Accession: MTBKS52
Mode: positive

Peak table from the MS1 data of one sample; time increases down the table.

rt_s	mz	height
612	115.961	1.3e1
612	117.969	8.1e0
613	128.955	3.3e1
613	102.028	1.7e1
613	141.964	7.6e1
613	113.966	4.2e1
613	258.887	1.6e1
613	187.960	1.4e1
613	346.310	7.1e0
614	111.521	3.8e1
614	170.998	5.1e0
614	112.964	1.5e1
618	101.070	1.7e1
618	287.895	4.1e0
618	100.008	6.2e0
619	158.004	2.6e1
619	143.965	3.1e1
619	130.003	1.2e1
620	184.988	6.3e1
621	303.908	1.3e1
622	141.965	6.1e1
622	184.982	5.8e1
622	143.961	3.3e1
622	306.900	9.1e0
622	110.524	9.5e0
622	102.004	5.1e0
623	112.518	1.9e1
623	140.996	2.1e1
624	154.983	2.7e1
624	101.512	8.0e0
624	101.040	6.1e0
625	350.253	7.1e0
625	147.047	7.1e0
625	111.889	2.5e0
626	100.020	1.4e1
626	114.016	1.1e1
627	113.011	1.8e1
627	286.875	8.2e0
627	518.327	1.9e1
627	144.987	8.1e0
627	109.526	5.1e0
628	258.915	1.3e1
629	145.954	1.6e1
629	188.971	1.3e1
629	129.051	9.1e0
629	112.960	1.1e1
629	130.010	1.0e1
629	129.035	7.1e0
630	172.975	1.7e1
630	236.935	1.7e1
630	139.013	1.2e1
630	171.992	1.4e1
630	165.059	5.1e0
631	223.990	1.4e1
631	142.986	1.6e1
631	304.887	8.9e0
632	130.970	6.1e1
632	110.019	7.1e1
632	146.978	6.7e0
632	147.050	6.1e0
632	109.528	5.1e0
633	185.986	5.4e0
633	154.978	2.9e1
633	165.972	8.1e0
633	139.046	6.0e0
634	100.510	4.3e1
634	143.960	2.9e1
634	101.070	2.6e1
636	112.513	1.6e1
637	184.989	6.9e1
637	113.966	4.8e1
637	111.521	3.6e1
638	293.862	4.1e0
638	243.873	7.1e0
639	100.015	1.0e1
640	147.974	8.1e0
641	102.029	9.8e0
641	100.512	3.6e1
642	158.003	3.0e1
642	114.013	1.1e1
643	153.986	1.7e1
643	102.032	1.5e1
644	113.520	5.3e0
644	166.998	4.1e0
645	119.049	3.0e0
645	139.991	2.8e1
646	130.971	6.0e1
646	158.005	2.7e1
648	111.524	4.2e1
648	154.978	2.0e1
648	142.958	1.1e1
648	140.951	8.1e0
648	109.025	5.1e0
649	100.017	1.2e1
649	110.536	5.1e0
650	112.520	2.8e1
650	171.982	1.7e1
650	101.037	7.1e0
650	101.020	5.5e0
650	282.230	3.0e0
651	101.070	1.8e1
651	141.962	7.9e1
651	130.966	5.7e1
651	145.952	2.1e1
652	184.987	6.8e1
652	114.970	8.1e0
653	101.510	8.1e0
654	182.980	3.5e1
654	102.030	1.1e1
654	101.080	1.0e1
655	100.510	3.8e1
655	159.961	1.7e1
655	130.010	1.2e1
655	102.087	6.4e0
656	158.009	2.5e1
656	115.961	1.2e1
657	130.970	6.4e1
657	184.991	8.4e1
658	143.959	3.2e1
658	102.010	1.3e1
658	112.971	8.0e0
658	200.992	6.1e0
660	143.963	3.1e1
660	115.967	1.2e1
661	113.965	4.0e1
661	111.518	3.3e1
661	285.907	6.1e0
661	159.992	9.7e0
662	145.926	8.2e0
662	157.036	7.7e0
663	112.521	2.9e1
664	110.022	6.2e1
664	114.972	9.1e0
665	140.998	2.9e1
665	110.515	1.1e1
665	321.898	3.0e0
666	111.528	4.1e1
666	154.992	1.9e1
666	102.045	5.1e0
666	493.760	3.0e0
666	113.018	3.2e1
666	169.980	1.3e1
667	100.513	3.4e1
668	143.041	3.0e0
668	241.874	3.1e1
668	291.189	4.1e0
670	154.992	2.1e1
670	111.523	4.5e1
671	113.965	3.7e1
672	284.897	1.2e1
672	100.509	3.7e1
672	112.518	2.4e1
673	141.966	8.5e1
673	127.970	4.1e0
674	110.019	7.3e1
674	114.017	5.1e0
675	113.963	2.9e1
675	176.971	6.1e0
675	256.897	4.3e0
675	236.940	1.4e1
675	183.970	4.1e0
675	101.499	4.1e0
676	111.521	5.3e1
676	143.964	3.9e1
676	110.515	1.1e1
677	100.012	1.2e1
677	101.506	9.1e0
678	112.515	2.3e1
678	101.069	1.4e1
678	112.958	9.1e0
678	242.894	8.4e0
679	128.952	2.5e1
680	391.291	5.1e0
680	130.965	3.5e1
680	139.988	2.8e1
681	117.960	9.1e0
681	159.961	1.3e1
682	100.510	4.0e1
682	101.073	2.4e1
682	119.063	5.1e0
683	149.950	1.0e1
683	110.520	7.1e0
683	145.954	1.9e1
684	130.968	4.0e1
684	174.958	8.1e0
685	143.969	3.6e1
685	537.294	8.4e0
685	131.962	6.1e0
687	100.010	1.2e1
687	172.982	2.2e1
687	171.991	1.3e1
687	148.976	7.1e0
688	147.048	7.1e0
689	130.963	2.9e1
689	146.990	6.1e0
689	128.955	3.1e1
690	100.511	3.8e1
690	126.977	7.1e0
690	242.895	7.1e0
691	125.964	7.6e0
692	111.972	8.1e0
692	102.084	6.4e0
692	130.968	4.4e1
692	109.513	5.1e0
693	223.992	2.5e1
693	140.988	1.7e1
693	147.963	1.1e1
693	154.010	5.9e0
694	101.075	2.2e1
694	130.005	1.0e1
694	303.886	1.9e1
694	284.917	1.4e1
695	141.962	7.9e1
695	139.030	1.3e1
695	149.974	8.5e0
695	198.997	3.0e0
695	112.521	3.5e1
696	142.996	1.1e1
696	201.003	9.1e0
696	139.992	3.7e1
696	245.870	8.1e0
696	101.510	7.1e0
697	113.513	4.2e0
699	101.070	1.8e1
700	169.974	1.3e1
700	129.032	5.1e0
702	282.912	1.4e1
703	141.965	6.5e1
705	119.054	5.1e0
706	112.510	1.6e1
706	100.017	1.4e1
706	129.050	9.1e0
707	172.979	1.6e1
707	185.986	1.3e1
707	142.960	7.1e0
707	101.020	6.4e0
707	117.976	6.1e0
708	143.963	3.7e1
708	108.027	4.7e0
708	145.950	1.7e1
709	224.983	1.0e1
709	100.004	6.5e0
709	102.096	7.1e0
710	113.965	3.5e1
710	113.018	2.9e1
710	110.519	1.4e1
710	114.017	1.1e1
711	111.523	5.1e1
712	184.988	8.5e1
712	101.072	2.8e1
712	533.360	1.5e1
713	130.013	1.2e1
713	111.810	6.1e0
713	243.884	1.5e1
714	115.979	1.1e1
714	270.898	7.7e0
715	113.970	3.7e1
715	100.018	1.5e1
715	282.911	1.3e1
716	159.963	1.4e1
716	174.956	7.1e0
716	171.992	1.3e1
717	313.235	6.3e1
717	440.334	1.1e1
718	149.950	1.9e1
718	140.956	2.1e1
718	129.057	5.1e0
719	141.959	7.0e1
719	396.365	7.1e0
719	152.979	4.1e0
720	223.995	5.3e1
720	112.522	3.0e1
720	313.231	6.3e1
720	111.523	5.5e1
720	145.949	2.3e1
720	119.014	7.1e0
721	100.010	1.4e1
721	379.301	2.5e1
722	113.026	2.2e1
722	159.969	1.4e1
722	445.315	6.8e1
722	371.267	3.3e1
723	139.030	1.8e1
723	322.289	9.1e0
723	117.955	3.0e0
724	113.964	5.0e1
724	143.965	4.5e1
724	108.957	6.2e0
724	109.024	5.1e0
726	119.010	6.1e0
726	124.951	7.4e0
726	147.055	3.0e0
727	291.262	8.1e0
727	301.893	4.5e0
728	100.511	4.9e1
728	101.070	2.5e1
728	151.978	2.5e1
728	269.194	2.0e1
728	145.948	1.8e1
728	157.998	1.5e1
728	112.974	7.2e0
728	113.519	7.1e0
728	146.979	1.0e1
729	496.345	5.2e1
729	113.969	2.9e1
729	130.972	2.8e1
729	423.353	1.5e1
729	112.521	3.0e1
729	498.363	1.0e1
730	140.996	4.0e1
730	178.986	1.0e1
730	155.985	1.1e1
731	101.018	1.1e1
731	236.927	8.2e0
732	224.994	1.4e1
732	114.014	1.1e1
732	410.349	8.1e0
733	195.998	3.6e1
733	102.028	9.7e0
733	112.092	6.1e0
733	138.967	6.6e0
734	113.965	3.5e1
735	109.520	4.2e0
736	154.975	6.4e1
736	112.515	2.9e1
736	100.007	1.5e1
736	297.876	3.0e0
737	115.960	1.2e1
737	236.950	1.0e1
737	151.982	9.1e0
737	113.021	3.0e1
737	149.982	1.7e1
738	241.888	3.3e1
738	155.971	1.2e1
738	108.024	1.1e1
738	223.987	7.2e1
738	110.018	6.7e1
739	243.882	2.0e1
739	113.105	3.0e0
740	110.527	8.1e0
740	119.068	5.3e0
740	130.966	2.7e1
740	284.913	1.0e1
741	140.950	2.3e1
741	102.507	1.2e1
741	102.093	6.1e0
741	102.024	1.1e1
743	111.522	6.1e1
743	139.987	4.7e1
743	140.958	3.3e1
743	137.982	8.1e0
743	108.962	6.1e0
744	239.063	3.0e0
744	130.979	2.2e1
744	114.017	1.3e1
745	110.021	7.2e1
745	113.016	4.1e1
745	291.879	6.1e0
745	265.885	4.1e0
745	186.983	6.2e1
745	125.963	2.1e1
745	146.977	1.1e1
746	154.974	5.3e1
746	139.991	5.0e1
746	289.887	7.3e0
746	140.953	2.8e1
746	115.961	1.2e1
746	178.998	1.1e1
747	100.506	4.4e1
747	143.961	4.0e1
747	153.958	1.6e1
747	110.521	1.2e1
748	101.043	9.6e0
749	186.012	7.2e0
749	128.949	1.3e1
749	128.036	5.1e0
750	113.969	3.6e1
750	101.071	2.5e1
750	354.950	1.1e1
751	130.016	1.0e1
752	140.947	1.9e1
752	114.969	4.1e0
753	400.382	3.0e0
754	126.973	1.7e1
755	137.967	1.9e1
755	155.961	5.4e0
755	171.992	1.2e1
756	101.507	1.1e1
756	124.962	1.1e1
756	113.016	3.4e1
757	141.962	7.9e1
757	195.997	3.7e1
757	100.015	1.5e1
757	301.894	5.1e0
757	130.961	1.5e1
757	108.961	1.1e1
758	141.959	7.7e1
758	165.979	3.1e1
758	111.522	5.9e1
758	110.515	1.1e1
